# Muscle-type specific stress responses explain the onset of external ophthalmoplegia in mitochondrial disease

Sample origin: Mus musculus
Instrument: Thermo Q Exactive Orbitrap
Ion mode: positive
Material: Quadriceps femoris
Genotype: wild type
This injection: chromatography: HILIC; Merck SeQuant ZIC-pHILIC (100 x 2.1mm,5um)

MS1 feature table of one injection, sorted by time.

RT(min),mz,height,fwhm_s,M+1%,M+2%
8.51,164.074,2.1e5,14,-,-
8.51,68.050,1.7e5,8,-,-
8.53,117.068,1.3e6,8,-,-
8.53,238.876,9.0e5,44,-,-
8.53,291.939,8.6e5,9,-,-
8.53,176.883,7.2e5,5,-,-
8.53,249.947,4.4e5,8,-,-
8.53,429.851,4.0e5,9,-,-
8.53,293.937,2.2e5,10,-,-
8.55,116.075,2.3e6,7,12,65
8.55,247.949,1.9e6,10,-,-
8.55,176.884,9.0e5,19,-,-
8.55,157.097,5.9e5,13,-,-
8.55,191.983,4.6e5,9,-,-
8.55,116.079,4.1e5,12,-,-
8.55,116.062,4.1e5,10,-,-
8.55,154.027,2.6e5,12,-,-
8.55,491.851,2.1e5,13,-,-
8.55,342.828,1.8e5,16,-,-
8.55,508.666,1.7e5,14,-,-
8.57,305.093,2.7e6,10,10,11
8.57,176.867,8.4e5,29,-,-
8.57,178.880,7.9e5,33,-,-
8.57,116.078,6.9e5,8,-,-
8.57,236.838,4.9e5,29,-,-
8.57,116.107,4.8e5,22,-,-
8.57,117.077,3.9e5,10,-,-
8.57,591.807,3.7e5,9,-,-
8.57,529.806,2.2e5,10,-,-
8.57,331.893,1.8e5,12,-,-
8.57,467.806,1.5e5,12,-,-
8.57,59.073,1.3e5,24,-,-
8.59,74.096,2.6e6,17,-,-
8.59,189.123,2.2e6,10,11,-
8.59,79.990,2.1e6,5,-,-
8.59,176.869,1.2e6,29,-,-
8.59,90.055,6.8e5,28,-,-
8.59,208.064,4.9e5,12,-,-
8.59,115.050,4.5e5,16,-,-
8.59,227.080,4.1e5,12,-,-
